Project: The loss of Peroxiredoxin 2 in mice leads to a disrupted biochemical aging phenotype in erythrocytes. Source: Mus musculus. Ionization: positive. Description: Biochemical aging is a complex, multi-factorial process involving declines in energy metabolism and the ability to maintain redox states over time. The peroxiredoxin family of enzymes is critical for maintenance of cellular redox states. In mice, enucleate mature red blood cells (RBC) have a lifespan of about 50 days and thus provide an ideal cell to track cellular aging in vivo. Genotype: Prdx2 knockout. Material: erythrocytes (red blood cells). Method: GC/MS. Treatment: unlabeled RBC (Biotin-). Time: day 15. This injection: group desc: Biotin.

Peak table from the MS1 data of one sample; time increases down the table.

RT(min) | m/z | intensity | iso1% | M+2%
16.72 | 268.1 | 9.9e4 | - | -
16.72 | 72.1 | 1.5e5 | - | -
16.73 | 205.0 | 1.4e5 | - | -
16.73 | 119.0 | 9.5e4 | - | -
16.73 | 179.0 | 6.5e4 | - | -
16.74 | 266.2 | 9.1e4 | - | -
16.74 | 223.0 | 8.2e4 | - | -
16.74 | 149.1 | 6.5e4 | - | -
16.75 | 355.2 | 1.9e5 | - | -
16.75 | 135.1 | 1.0e5 | - | -
16.75 | 268.1 | 7.2e4 | - | -
16.75 | 416.1 | 6.7e4 | - | -
16.76 | 222.1 | 7.0e4 | - | -
16.77 | 204.4 | 1.1e5 | - | -
16.77 | 253.0 | 8.4e4 | - | -
16.77 | 115.1 | 6.5e4 | - | -
16.77 | 116.8 | 6.3e4 | - | -
16.77 | 203.9 | 6.6e4 | - | -
16.77 | 134.0 | 6.4e4 | - | -
16.77 | 55.2 | 6.3e4 | - | -
16.78 | 265.9 | 8.6e4 | - | -
16.78 | 356.4 | 7.6e4 | - | -
16.78 | 354.8 | 8.5e4 | - | -
16.78 | 398.9 | 7.4e4 | - | -
16.79 | 399.1 | 7.0e4 | - | -
16.79 | 177.1 | 1.2e5 | - | -
16.79 | 414.8 | 8.2e4 | - | -
16.79 | 203.6 | 7.0e4 | - | -
16.79 | 148.9 | 8.8e4 | - | -
16.80 | 280.1 | 9.0e4 | - | -
16.80 | 401.0 | 6.7e4 | - | -
16.81 | 340.2 | 9.1e4 | - | -
16.82 | 249.4 | 7.5e4 | - | -
16.83 | 210.1 | 7.1e4 | - | -
16.84 | 72.1 | 1.2e5 | - | -
16.84 | 95.0 | 6.7e4 | - | -
16.84 | 279.1 | 6.7e4 | - | -
16.84 | 176.7 | 6.4e4 | - | -
16.84 | 344.3 | 6.3e4 | - | -
16.84 | 354.8 | 1.2e5 | - | -
16.84 | 415.2 | 9.6e4 | - | -
16.84 | 356.1 | 8.0e4 | - | -
16.84 | 132.4 | 6.6e4 | - | -
16.85 | 279.8 | 7.9e4 | - | -
16.86 | 163.0 | 6.7e4 | - | -
16.87 | 197.2 | 8.2e4 | - | -
16.87 | 269.1 | 7.5e4 | - | -
16.87 | 145.5 | 7.2e4 | - | -
16.87 | 97.1 | 7.2e4 | - | -
16.88 | 328.0 | 8.0e4 | - | -
16.88 | 104.9 | 7.0e4 | - | -
16.88 | 194.1 | 7.9e4 | - | -
16.88 | 284.2 | 7.2e4 | - | -
16.88 | 339.6 | 6.9e4 | - | -
16.89 | 133.1 | 2.7e5 | - | -
16.89 | 340.2 | 1.3e5 | - | -
16.89 | 149.1 | 1.2e5 | - | -
16.89 | 74.9 | 1.1e5 | - | -
16.89 | 176.7 | 6.3e4 | - | -
16.90 | 77.1 | 6.9e4 | - | -
16.90 | 205.0 | 1.3e5 | - | -
16.90 | 115.0 | 6.3e4 | - | -
16.91 | 177.1 | 1.2e5 | - | -
16.91 | 117.2 | 8.2e4 | - | -
16.91 | 266.1 | 7.8e4 | - | -
16.91 | 324.5 | 7.6e4 | - | -
16.92 | 96.8 | 8.7e4 | - | -
16.92 | 253.2 | 7.2e4 | - | -
16.92 | 132.4 | 6.6e4 | - | -
16.92 | 399.0 | 6.6e4 | - | -
16.92 | 249.6 | 6.4e4 | - | -
16.92 | 71.4 | 7.6e4 | - | -
16.92 | 131.1 | 7.0e4 | - | -
16.92 | 103.1 | 6.6e4 | - | -
16.92 | 429.4 | 1.2e5 | - | -
16.92 | 135.1 | 1.1e5 | - | -
16.92 | 295.2 | 7.2e4 | - | -
16.93 | 210.2 | 8.3e4 | - | -
16.93 | 197.2 | 1.2e5 | - | -
16.93 | 219.2 | 8.2e4 | - | -
16.94 | 204.2 | 1.2e5 | - | -
16.94 | 284.0 | 8.7e4 | - | -
16.94 | 279.8 | 1.0e5 | - | -
16.94 | 95.1 | 7.1e4 | - | -
16.94 | 268.2 | 9.6e4 | - | -
16.94 | 414.8 | 9.6e4 | - | -
16.94 | 190.4 | 8.6e4 | - | -
16.94 | 145.3 | 6.9e4 | - | -
16.95 | 429.1 | 2.0e5 | - | -
16.95 | 218.7 | 6.3e4 | - | -
16.95 | 415.1 | 1.1e5 | 38 | -
16.95 | 223.0 | 6.3e4 | - | -
16.96 | 265.1 | 1.7e5 | - | -
16.96 | 326.1 | 1.1e5 | - | -
16.97 | 280.3 | 1.7e5 | - | -
16.97 | 58.9 | 9.1e4 | - | -
16.97 | 163.1 | 8.4e4 | - | -
16.97 | 269.2 | 6.9e4 | - | -
16.97 | 118.9 | 8.5e4 | - | -
16.97 | 205.4 | 2.0e5 | - | -
16.98 | 249.0 | 1.1e5 | - | -
16.98 | 295.1 | 1.1e5 | 22 | -
16.98 | 194.1 | 6.5e4 | - | -
16.98 | 223.2 | 6.4e4 | - | -
16.99 | 251.1 | 1.2e5 | - | -
16.99 | 117.1 | 6.8e4 | - | -
17.00 | 264.7 | 6.4e4 | - | -
17.00 | 178.9 | 6.4e4 | - | -
17.00 | 146.2 | 1.0e5 | - | -
17.00 | 339.6 | 7.6e4 | - | -
17.00 | 72.0 | 9.5e4 | - | -
17.01 | 133.1 | 2.4e5 | 18 | -
17.01 | 279.4 | 8.8e4 | - | -
17.02 | 135.1 | 1.3e5 | - | -
17.02 | 267.0 | 2.5e5 | 27 | -
17.02 | 163.0 | 8.1e4 | - | -
17.02 | 71.2 | 6.8e4 | - | -
17.03 | 72.2 | 1.6e5 | - | -
17.03 | 55.2 | 7.5e4 | - | -
17.04 | 355.0 | 1.3e5 | - | -
17.04 | 131.1 | 7.4e4 | - | -
17.04 | 190.4 | 6.7e4 | - | -
17.05 | 134.2 | 6.5e4 | - | -
17.05 | 415.2 | 1.1e5 | - | -
17.05 | 102.9 | 7.2e4 | - | -
17.06 | 430.2 | 9.7e4 | - | -
17.07 | 266.2 | 1.0e5 | - | -
17.08 | 75.2 | 1.1e5 | - | -
17.08 | 177.1 | 1.0e5 | - | -
17.08 | 118.8 | 6.3e4 | - | -
17.08 | 401.1 | 8.8e4 | 23 | -
17.08 | 85.2 | 8.1e4 | - | -
17.08 | 145.1 | 6.7e4 | - | -
17.09 | 325.8 | 6.9e4 | - | -
17.09 | 87.1 | 6.6e4 | - | -
17.09 | 203.1 | 7.3e4 | - | -
17.09 | 95.6 | 1.4e5 | - | -
17.09 | 163.0 | 7.1e4 | - | -
17.11 | 294.9 | 8.8e4 | - | -
17.11 | 503.1 | 7.3e4 | - | -
17.11 | 121.1 | 6.4e4 | - | -
17.11 | 431.2 | 1.0e5 | 23 | -
17.11 | 195.1 | 6.8e4 | - | -
17.12 | 134.0 | 7.7e4 | - | -
17.12 | 326.3 | 1.2e5 | - | -
17.12 | 204.3 | 9.3e4 | - | -
17.12 | 55.2 | 6.5e4 | - | -
17.13 | 190.5 | 1.2e5 | - | -
17.13 | 280.5 | 1.2e5 | - | -
17.13 | 59.1 | 9.0e4 | - | -
17.13 | 117.1 | 6.9e4 | - | -
17.14 | 279.0 | 6.6e4 | - | -
17.14 | 119.1 | 7.9e4 | - | -
17.14 | 222.3 | 6.9e4 | - | -
17.14 | 72.3 | 2.8e5 | - | -
17.14 | 280.0 | 1.2e5 | - | -
17.14 | 210.1 | 8.1e4 | - | -
17.14 | 145.6 | 6.6e4 | - | -
17.15 | 340.7 | 2.0e5 | - | -
17.15 | 415.3 | 6.5e4 | - | -
17.15 | 95.7 | 9.2e4 | - | -
17.16 | 205.6 | 1.4e5 | - | -
17.16 | 135.1 | 1.3e5 | - | -
17.16 | 132.3 | 7.0e4 | - | -
17.16 | 145.1 | 6.8e4 | - | -
17.16 | 339.2 | 6.7e4 | - | -
17.17 | 197.1 | 7.5e4 | - | -
17.17 | 325.9 | 6.3e4 | - | -
17.18 | 356.1 | 7.9e4 | - | -
17.18 | 324.6 | 6.6e4 | - | -
17.19 | 250.9 | 1.2e5 | - | -
17.19 | 59.1 | 8.4e4 | - | -
17.19 | 251.1 | 7.8e4 | - | -
17.20 | 131.1 | 8.4e4 | - | -
17.20 | 340.3 | 8.2e4 | - | -
17.20 | 97.0 | 7.7e4 | - | -
17.21 | 280.3 | 1.6e5 | - | -
17.21 | 203.2 | 7.1e4 | - | -
17.21 | 429.4 | 6.7e4 | - | -
17.21 | 148.1 | 1.4e5 | - | -
17.21 | 204.3 | 9.0e4 | - | -
17.21 | 253.1 | 8.7e4 | - | -
17.21 | 503.2 | 7.1e4 | 39 | -
17.22 | 249.1 | 1.3e5 | - | -
17.22 | 489.2 | 6.8e4 | - | -
17.23 | 205.2 | 1.8e5 | - | -
17.23 | 105.1 | 7.0e4 | - | -
17.23 | 132.2 | 8.5e4 | - | -
17.23 | 119.3 | 7.4e4 | - | -
17.23 | 354.8 | 6.5e4 | - | -
17.24 | 192.1 | 1.7e5 | - | -
17.24 | 265.1 | 1.7e5 | - | -
17.24 | 326.1 | 1.2e5 | - | -
17.24 | 190.3 | 8.6e4 | - | -
17.24 | 194.2 | 7.1e4 | - | -
17.25 | 357.0 | 8.9e4 | - | -
17.25 | 204.7 | 1.1e5 | - | -
17.25 | 210.2 | 9.1e4 | - | -
17.26 | 206.0 | 2.6e5 | - | -
17.26 | 146.3 | 1.7e5 | - | -
17.26 | 96.7 | 8.5e4 | - | -
17.26 | 135.1 | 1.2e5 | - | -
17.26 | 328.0 | 8.6e4 | - | -
17.26 | 401.1 | 7.3e4 | - | -
17.26 | 179.1 | 6.7e4 | - | -
17.26 | 145.1 | 6.5e4 | - | -
17.27 | 129.1 | 7.0e4 | - | -
17.27 | 266.2 | 9.8e4 | - | -
17.28 | 177.3 | 1.3e5 | - | -
17.28 | 162.9 | 7.1e4 | - | -
17.28 | 222.2 | 6.3e4 | - | -
17.29 | 399.3 | 7.0e4 | - | -
17.29 | 195.1 | 6.8e4 | - | -
17.29 | 103.1 | 6.4e4 | - | -
17.29 | 249.0 | 9.3e4 | - | -
17.29 | 251.2 | 9.2e4 | - | -
17.30 | 279.1 | 6.7e4 | - | -
17.30 | 327.0 | 2.1e5 | 24 | -
17.30 | 146.4 | 1.2e5 | - | -
17.30 | 59.1 | 1.1e5 | - | -
17.30 | 253.1 | 8.6e4 | - | -
17.30 | 55.1 | 7.1e4 | - | -
17.30 | 354.7 | 6.9e4 | - | -
17.31 | 280.1 | 1.1e5 | - | -
17.31 | 204.6 | 1.1e5 | - | -
17.31 | 58.9 | 7.3e4 | - | -
17.31 | 285.1 | 7.2e4 | - | -
17.31 | 75.0 | 2.0e5 | - | -
17.31 | 356.2 | 7.3e4 | - | -
17.32 | 131.1 | 8.4e4 | - | -
17.33 | 343.2 | 1.7e5 | 23 | -
17.33 | 72.2 | 1.7e5 | - | -
17.33 | 264.9 | 9.1e4 | - | -
17.33 | 71.3 | 7.6e4 | - | -
17.33 | 134.1 | 9.1e4 | - | -
17.33 | 415.3 | 6.5e4 | - | -
17.34 | 146.8 | 2.8e5 | - | -
17.34 | 326.1 | 9.9e4 | - | -
17.34 | 340.2 | 7.3e4 | - | -
17.34 | 489.0 | 7.0e4 | - | -
17.34 | 178.2 | 6.5e4 | - | -
17.34 | 280.5 | 2.5e5 | - | -
17.34 | 190.1 | 7.8e4 | - | -
17.35 | 429.2 | 2.1e5 | - | -
17.35 | 327.1 | 1.6e5 | - | -
17.35 | 204.2 | 1.0e5 | - | -
17.35 | 132.2 | 8.4e4 | - | -
17.35 | 219.3 | 7.1e4 | - | -
17.36 | 206.3 | 2.9e5 | - | -
17.36 | 430.2 | 1.0e5 | - | -
17.36 | 401.1 | 6.7e4 | - | -
17.36 | 222.2 | 6.5e4 | - | -
17.36 | 205.1 | 1.5e5 | - | -
17.36 | 251.1 | 8.1e4 | - | -
17.36 | 279.8 | 7.0e4 | - | -
17.37 | 204.6 | 9.5e4 | - | -
17.39 | 57.2 | 8.6e4 | - | -
17.39 | 223.1 | 6.6e4 | - | -
17.39 | 134.1 | 7.9e4 | - | -
17.40 | 355.2 | 1.3e5 | - | -
17.40 | 135.1 | 1.1e5 | - | -
17.40 | 178.1 | 9.8e4 | - | -
17.40 | 249.0 | 8.7e4 | - | -
17.40 | 91.1 | 6.4e4 | - | -
17.40 | 165.1 | 6.4e4 | - | -
17.41 | 312.3 | 1.2e5 | - | -
17.41 | 77.1 | 8.5e4 | - | -
17.41 | 328.2 | 7.7e4 | - | -
17.41 | 266.3 | 6.8e4 | - | -
17.41 | 176.6 | 8.5e4 | - | -
17.41 | 129.2 | 7.8e4 | - | -
17.41 | 179.0 | 7.2e4 | - | -
17.41 | 194.2 | 6.9e4 | - | -
17.42 | 340.1 | 8.4e4 | - | -
17.43 | 104.9 | 6.9e4 | - | -
17.43 | 148.7 | 7.8e4 | - | -
17.44 | 429.2 | 2.3e5 | - | -
17.44 | 163.1 | 6.8e4 | - | -
17.44 | 55.1 | 1.0e5 | - | -
17.44 | 324.4 | 8.3e4 | - | -
17.44 | 268.1 | 9.0e4 | - | -
17.45 | 343.2 | 1.0e5 | - | -
17.45 | 355.1 | 1.7e5 | - | -
17.46 | 204.6 | 1.3e5 | - | -
17.46 | 96.9 | 8.7e4 | - | -
17.46 | 314.3 | 6.7e4 | - | -
17.46 | 253.2 | 6.3e4 | - | -
17.46 | 431.2 | 8.0e4 | - | -
17.47 | 356.0 | 7.9e4 | - | -
17.47 | 367.4 | 8.3e4 | - | -
17.48 | 72.3 | 1.6e5 | - | -
17.48 | 103.1 | 8.7e4 | - | -
17.48 | 205.9 | 2.6e5 | - | -
17.48 | 280.3 | 1.5e5 | - | -
17.48 | 266.7 | 1.1e5 | - | -
17.48 | 134.6 | 7.4e4 | - | -
17.48 | 344.0 | 6.6e4 | - | -
17.49 | 279.2 | 7.1e4 | - | -
17.49 | 76.9 | 8.3e4 | - | -
17.49 | 195.1 | 6.8e4 | - | -
17.50 | 190.3 | 9.5e4 | - | -
17.50 | 144.5 | 6.6e4 | - | -
17.51 | 416.2 | 7.5e4 | - | -
17.51 | 197.2 | 8.5e4 | - | -
17.51 | 253.1 | 7.4e4 | - | -
17.51 | 203.3 | 6.8e4 | - | -
17.52 | 354.7 | 8.3e4 | - | -
17.53 | 72.0 | 1.2e5 | - | -
17.53 | 117.1 | 6.7e4 | - | -
17.53 | 71.1 | 7.6e4 | - | -
17.53 | 179.1 | 6.8e4 | - | -
17.54 | 105.2 | 7.0e4 | - | -
17.54 | 115.0 | 6.5e4 | - | -
17.54 | 177.1 | 1.1e5 | - | -
17.54 | 325.5 | 7.3e4 | - | -
17.54 | 340.6 | 2.2e5 | - | -
17.55 | 400.9 | 6.5e4 | - | -
17.55 | 328.0 | 6.3e4 | - | -
17.55 | 120.9 | 6.3e4 | - | -
17.55 | 69.1 | 6.3e4 | - | -
17.55 | 267.1 | 1.9e5 | - | -
17.55 | 343.0 | 1.5e5 | - | -
17.56 | 279.8 | 9.0e4 | - | -
17.56 | 326.3 | 8.3e4 | - | -
17.56 | 223.1 | 7.0e4 | - | -
17.56 | 249.1 | 8.5e4 | - | -
17.56 | 177.0 | 9.9e4 | - | -
17.57 | 265.2 | 1.3e5 | - | -
17.57 | 284.2 | 7.6e4 | - | -
17.57 | 131.1 | 7.0e4 | - | -
17.58 | 415.0 | 9.2e4 | - | -
17.58 | 266.2 | 6.4e4 | - | -
17.58 | 206.0 | 2.4e5 | - | -
17.59 | 72.4 | 2.4e5 | - | -
17.59 | 146.3 | 7.0e4 | - | -
17.60 | 190.7 | 2.0e5 | - | -
17.61 | 206.3 | 3.1e5 | - | -
17.61 | 135.1 | 1.2e5 | - | -
17.61 | 328.1 | 8.6e4 | - | -
17.61 | 222.2 | 8.2e4 | - | -
17.61 | 204.0 | 6.9e4 | - | -
17.61 | 163.2 | 6.5e4 | - | -
17.61 | 279.9 | 7.7e4 | - | -
17.62 | 204.8 | 1.1e5 | - | -
17.62 | 264.6 | 9.1e4 | - | -
17.62 | 117.1 | 8.3e4 | - | -
17.62 | 223.3 | 6.5e4 | - | -
17.62 | 149.1 | 1.1e5 | - | -
17.62 | 119.0 | 9.2e4 | - | -
17.62 | 55.1 | 8.9e4 | - | -
17.62 | 340.1 | 7.6e4 | - | -
17.62 | 250.1 | 7.4e4 | - | -
17.62 | 356.2 | 7.1e4 | - | -
17.63 | 354.2 | 8.0e4 | - | -
17.63 | 325.3 | 1.3e5 | - | -
17.63 | 324.6 | 1.1e5 | - | -
17.63 | 401.2 | 9.0e4 | - | -
17.64 | 280.6 | 1.8e5 | - | -
17.64 | 326.1 | 7.9e4 | - | -
17.64 | 431.3 | 8.4e4 | - | -
17.64 | 284.2 | 8.2e4 | - | -
17.65 | 146.4 | 1.8e5 | - | -
17.65 | 430.2 | 9.8e4 | - | -
17.65 | 194.4 | 6.3e4 | - | -
17.66 | 87.1 | 6.3e4 | - | -
17.66 | 355.6 | 7.2e4 | - | -
17.67 | 268.2 | 7.3e4 | - | -
17.67 | 176.9 | 8.6e4 | - | -
17.67 | 280.0 | 8.0e4 | - | -
17.68 | 431.2 | 1.0e5 | - | -
17.68 | 356.2 | 7.4e4 | - | -
17.68 | 121.1 | 8.0e4 | - | -
17.68 | 71.2 | 7.3e4 | - | -
17.68 | 313.2 | 6.9e4 | - | -
17.68 | 311.2 | 6.6e4 | - | -
17.68 | 145.7 | 6.5e4 | - | -
17.69 | 97.2 | 6.7e4 | - | -
17.69 | 131.1 | 6.4e4 | - | -
17.69 | 264.7 | 1.3e5 | - | -
17.69 | 339.3 | 8.2e4 | - | -
17.70 | 328.2 | 8.2e4 | - | -
17.70 | 223.1 | 7.3e4 | 13 | -
17.70 | 325.0 | 1.7e5 | - | -
17.70 | 146.5 | 1.5e5 | - | -
17.70 | 326.2 | 7.6e4 | - | -
17.70 | 189.8 | 7.2e4 | - | -
17.71 | 78.4 | 6.3e4 | - | -
17.71 | 134.1 | 6.3e4 | - | -
17.71 | 355.0 | 1.7e5 | - | -
17.71 | 77.1 | 7.8e4 | - | -
17.72 | 253.1 | 8.7e4 | - | -
17.72 | 357.3 | 7.2e4 | 26 | -
17.72 | 367.4 | 6.8e4 | 34 | -
17.73 | 190.4 | 1.3e5 | - | -
17.73 | 148.9 | 8.7e4 | - | -
17.74 | 269.2 | 6.9e4 | - | -
17.74 | 249.1 | 1.2e5 | - | -
17.75 | 96.3 | 1.2e5 | - | -
17.75 | 431.1 | 7.8e4 | 37 | 22
17.76 | 149.2 | 8.5e4 | 20 | -
